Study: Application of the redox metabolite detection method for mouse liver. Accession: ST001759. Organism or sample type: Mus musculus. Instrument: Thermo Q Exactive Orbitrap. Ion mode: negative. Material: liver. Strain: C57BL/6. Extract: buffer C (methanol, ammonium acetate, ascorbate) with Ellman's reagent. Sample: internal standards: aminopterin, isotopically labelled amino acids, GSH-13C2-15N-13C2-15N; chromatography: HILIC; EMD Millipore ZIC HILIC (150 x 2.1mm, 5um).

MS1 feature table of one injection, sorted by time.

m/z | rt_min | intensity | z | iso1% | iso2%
330.871 | 10.61 | 3.9e4 | - | - | -
357.000 | 10.63 | 3.7e5 | 1 | 9 | 4
216.929 | 10.64 | 4.0e5 | - | - | -
257.982 | 10.64 | 3.1e5 | - | - | -
275.022 | 10.64 | 2.4e5 | - | - | -
135.019 | 10.64 | 1.5e5 | - | - | -
198.918 | 10.64 | 1.3e5 | - | - | -
453.066 | 10.64 | 1.1e5 | 1 | 11 | -
118.952 | 10.64 | 1.0e5 | - | - | -
259.984 | 10.64 | 7.7e4 | - | - | -
158.925 | 10.64 | 6.6e4 | - | - | -
168.991 | 10.64 | 6.3e4 | - | - | -
268.983 | 10.64 | 5.0e4 | - | - | -
72.993 | 10.64 | 4.2e4 | - | - | -
174.017 | 10.64 | 3.9e4 | - | - | -
574.937 | 10.64 | 3.9e4 | - | - | -
412.870 | 10.64 | 3.7e4 | - | - | -
494.938 | 10.64 | 3.5e4 | - | - | -
534.805 | 10.64 | 3.2e4 | - | - | -
412.883 | 10.66 | 1.5e5 | - | - | -
434.865 | 10.66 | 8.7e4 | - | - | -
355.089 | 10.68 | 3.8e5 | - | - | -
174.947 | 10.68 | 1.9e5 | - | - | -
261.038 | 10.68 | 1.0e5 | - | - | -
476.958 | 10.68 | 9.8e4 | - | - | -
152.927 | 10.68 | 9.8e4 | - | - | -
378.982 | 10.68 | 7.6e4 | - | - | -
601.140 | 10.68 | 7.5e4 | - | - | -
532.842 | 10.68 | 6.8e4 | - | - | -
98.974 | 10.68 | 5.9e4 | - | - | -
414.846 | 10.68 | 5.9e4 | - | - | -
197.977 | 10.68 | 5.9e4 | - | - | -
214.883 | 10.68 | 4.9e4 | - | - | -
341.109 | 10.68 | 4.7e4 | - | - | -
519.052 | 10.68 | 3.9e4 | - | - | -
238.911 | 10.68 | 3.8e4 | - | - | -
232.894 | 10.68 | 3.8e4 | - | - | -
526.824 | 10.68 | 3.5e4 | - | - | -
454.839 | 10.68 | 3.4e4 | - | - | -
86.025 | 10.68 | 3.3e4 | - | - | -
409.044 | 10.70 | 2.0e5 | 1 | 19 | -
336.888 | 10.70 | 9.1e4 | - | - | -
408.047 | 10.70 | 5.6e4 | - | - | -
349.022 | 10.72 | 4.8e5 | 1 | 12 | 3
332.063 | 10.72 | 4.7e5 | - | - | -
124.007 | 10.72 | 4.2e5 | - | - | -
286.060 | 10.72 | 3.6e5 | - | - | -
391.033 | 10.72 | 3.5e5 | - | - | -
304.061 | 10.72 | 2.3e5 | - | - | -
367.052 | 10.72 | 1.7e5 | - | - | -
317.033 | 10.72 | 1.7e5 | - | - | -
790.942 | 10.72 | 1.7e5 | - | - | -
425.039 | 10.72 | 1.3e5 | 1 | 18 | -
348.026 | 10.72 | 1.3e5 | - | - | -
309.047 | 10.72 | 1.1e5 | - | - | -
375.038 | 10.72 | 1.0e5 | - | - | -
570.999 | 10.72 | 1.0e5 | - | - | -
138.986 | 10.72 | 8.4e4 | - | - | -
136.962 | 10.72 | 7.5e4 | - | - | -
145.051 | 10.72 | 6.2e4 | - | - | -
362.994 | 10.72 | 5.9e4 | - | - | -
340.125 | 10.72 | 5.7e4 | - | - | -
665.110 | 10.72 | 5.6e4 | - | - | -
316.036 | 10.72 | 4.7e4 | - | - | -
154.996 | 10.72 | 4.2e4 | - | - | -
424.042 | 10.72 | 3.7e4 | - | - | -
502.023 | 10.72 | 3.5e4 | - | - | -
170.958 | 10.72 | 3.3e4 | - | - | -
306.083 | 10.72 | 3.3e4 | - | - | -
374.042 | 10.72 | 3.2e4 | - | - | -
629.137 | 10.74 | 2.9e5 | 1 | 22 | 7
492.942 | 10.74 | 2.8e5 | 1 | 17 | -
566.980 | 10.74 | 1.6e5 | - | - | -
426.937 | 10.74 | 1.4e5 | - | - | -
260.993 | 10.74 | 1.2e5 | - | - | -
527.044 | 10.74 | 1.1e5 | 1 | 27 | -
276.987 | 10.74 | 5.4e4 | - | - | -
350.976 | 10.74 | 5.3e4 | - | - | -
321.985 | 10.74 | 5.2e4 | - | - | -
586.993 | 10.74 | 5.1e4 | - | - | -
229.987 | 10.74 | 4.2e4 | - | - | -
564.965 | 10.74 | 3.2e4 | - | - | -
467.046 | 10.75 | 7.2e4 | 1 | 20 | -
408.032 | 10.75 | 4.4e4 | - | - | -
387.011 | 10.79 | 1.4e5 | - | - | -
328.938 | 10.79 | 8.4e4 | - | - | -
503.162 | 10.79 | 7.7e4 | - | - | -
446.933 | 10.79 | 3.8e4 | - | - | -
506.969 | 10.79 | 3.6e4 | - | - | -
489.027 | 10.79 | 3.4e4 | - | - | -
533.206 | 10.79 | 3.3e4 | - | - | -
216.951 | 10.79 | 3.2e4 | - | - | -
407.028 | 10.83 | 3.1e5 | - | - | -
411.059 | 10.83 | 1.5e5 | - | - | -
351.038 | 10.83 | 1.1e5 | - | - | -
390.037 | 10.83 | 8.8e4 | - | - | -
406.032 | 10.83 | 8.5e4 | - | - | -
221.060 | 10.83 | 8.3e4 | - | - | -
197.995 | 10.83 | 7.2e4 | - | - | -
408.993 | 10.83 | 6.6e4 | - | - | -
